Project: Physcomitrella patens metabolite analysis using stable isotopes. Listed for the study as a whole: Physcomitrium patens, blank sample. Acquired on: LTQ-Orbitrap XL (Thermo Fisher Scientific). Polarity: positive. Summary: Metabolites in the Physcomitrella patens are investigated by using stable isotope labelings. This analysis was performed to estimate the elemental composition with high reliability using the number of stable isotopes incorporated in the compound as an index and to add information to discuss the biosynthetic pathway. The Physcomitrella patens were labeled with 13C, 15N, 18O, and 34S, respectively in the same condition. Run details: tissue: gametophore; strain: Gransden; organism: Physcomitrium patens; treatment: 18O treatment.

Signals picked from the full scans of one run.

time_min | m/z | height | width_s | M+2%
27.60 | 457.257 | 1.6e4 | 20 | -
27.63 | 105.055 | 1.3e5 | 10 | -
27.63 | 855.119 | 1.7e4 | 15 | 86
27.68 | 573.103 | 1.0e5 | 12 | 89
27.68 | 577.111 | 5.7e4 | 15 | 50
27.68 | 161.081 | 3.6e4 | 13 | -
27.68 | 694.307 | 3.4e4 | 10 | 91
27.68 | 129.055 | 2.4e4 | 13 | -
27.81 | 696.322 | 4.7e4 | 8 | 97
27.81 | 700.331 | 2.4e4 | 10 | 36
27.85 | 274.165 | 2.5e4 | 13 | -
27.89 | 102.091 | 1.5e5 | 15 | -
27.93 | 113.964 | 2.9e4 | 165 | -
27.93 | 311.233 | 2.6e4 | 13 | -
27.98 | 183.078 | 2.1e4 | 13 | -
28.06 | 158.003 | 1.3e5 | 79 | -
28.15 | 286.274 | 2.6e4 | 10 | -
28.15 | 197.117 | 1.6e4 | 13 | -
28.23 | 289.071 | 2.9e4 | 10 | -
28.23 | 499.254 | 2.5e4 | 15 | -
28.27 | 313.249 | 7.5e4 | 9 | -
28.31 | 456.208 | 5.0e4 | 13 | -
28.31 | 552.302 | 2.5e4 | 19 | -
28.31 | 211.043 | 2.1e4 | 9 | -
28.35 | 456.244 | 1.4e5 | 9 | 4
28.35 | 335.134 | 1.2e5 | 13 | -
28.35 | 406.056 | 9.5e4 | 13 | -
28.35 | 299.113 | 8.9e4 | 11 | -
28.35 | 673.255 | 8.7e4 | 9 | -
28.35 | 478.113 | 8.3e4 | 13 | -
28.35 | 353.144 | 7.8e4 | 13 | -
28.35 | 463.158 | 7.5e4 | 13 | -
28.35 | 293.087 | 7.0e4 | 9 | -
28.35 | 407.191 | 5.9e4 | 11 | -
28.35 | 405.048 | 5.0e4 | 13 | -
28.35 | 232.078 | 5.0e4 | 13 | -
28.35 | 275.076 | 4.9e4 | 11 | -
28.35 | 806.251 | 4.9e4 | 26 | -
28.35 | 143.034 | 4.5e4 | 9 | -
28.35 | 902.308 | 4.4e4 | 9 | 15
28.35 | 421.079 | 4.3e4 | 13 | -
28.35 | 195.102 | 3.9e4 | 13 | -
28.35 | 444.175 | 3.9e4 | 9 | -
28.35 | 105.018 | 3.6e4 | 11 | -
28.35 | 311.097 | 3.6e4 | 11 | -
28.35 | 213.039 | 3.0e4 | 11 | -
28.35 | 219.050 | 2.9e4 | 13 | -
28.35 | 145.049 | 2.8e4 | 11 | -
28.35 | 830.250 | 2.7e4 | 11 | -
28.35 | 495.165 | 2.5e4 | 11 | -
28.35 | 664.259 | 2.5e4 | 9 | -
28.35 | 443.243 | 2.4e4 | 9 | -
28.35 | 229.034 | 2.4e4 | 11 | -
28.35 | 290.087 | 2.4e4 | 11 | -
28.35 | 195.545 | 2.3e4 | 11 | -
28.35 | 281.102 | 2.3e4 | 13 | -
28.35 | 484.239 | 2.3e4 | 9 | -
28.35 | 319.102 | 2.2e4 | 11 | -
28.35 | 463.149 | 2.2e4 | 16 | -
28.35 | 656.272 | 2.0e4 | 9 | -
28.35 | 497.114 | 1.8e4 | 9 | -
28.35 | 873.354 | 1.7e4 | 9 | -
28.35 | 758.193 | 1.7e4 | 9 | -
28.35 | 267.071 | 1.6e4 | 9 | -
28.35 | 871.379 | 1.6e4 | 9 | -
28.35 | 203.057 | 1.6e4 | 11 | -
28.38 | 442.194 | 3.4e4 | 11 | -
28.38 | 442.263 | 2.4e4 | 13 | -
28.38 | 103.075 | 2.0e4 | 11 | -
28.42 | 651.291 | 1.3e5 | 9 | 65
28.42 | 649.287 | 9.6e4 | 11 | -
28.42 | 655.300 | 3.9e4 | 11 | 28
28.46 | 394.207 | 2.8e4 | 12 | -
28.46 | 807.254 | 1.7e4 | 23 | -
28.50 | 587.082 | 2.2e4 | 12 | -
28.50 | 396.211 | 1.7e4 | 12 | -
28.62 | 213.112 | 1.7e4 | 13 | -
28.62 | 112.018 | 1.7e4 | 20 | -
28.62 | 571.087 | 1.7e4 | 18 | 86
28.71 | 177.149 | 1.2e5 | 13 | -
28.71 | 444.233 | 7.5e4 | 10 | -
28.71 | 425.202 | 7.3e4 | 13 | -
28.71 | 866.423 | 3.1e4 | 10 | -
28.84 | 589.098 | 1.1e5 | 20 | 93
28.84 | 593.106 | 6.7e4 | 18 | 58
28.84 | 141.959 | 2.7e4 | 473 | -
28.84 | 587.082 | 2.6e4 | 18 | -
28.84 | 597.115 | 2.2e4 | 37 | 52
29.04 | 158.961 | 8.9e4 | 38 | -
29.04 | 556.275 | 4.6e4 | 10 | 74
29.04 | 257.103 | 1.9e4 | 12 | -
29.04 | 112.018 | 1.8e4 | 20 | -
29.04 | 560.284 | 1.7e4 | 10 | -
29.08 | 271.242 | 2.5e4 | 10 | -
29.08 | 573.103 | 1.7e4 | 15 | 85
29.13 | 181.122 | 7.0e4 | 12 | -
29.17 | 287.055 | 1.2e5 | 15 | -
29.17 | 289.059 | 8.2e4 | 13 | -
29.17 | 291.064 | 3.8e4 | 13 | -
29.25 | 230.175 | 1.3e5 | 13 | -
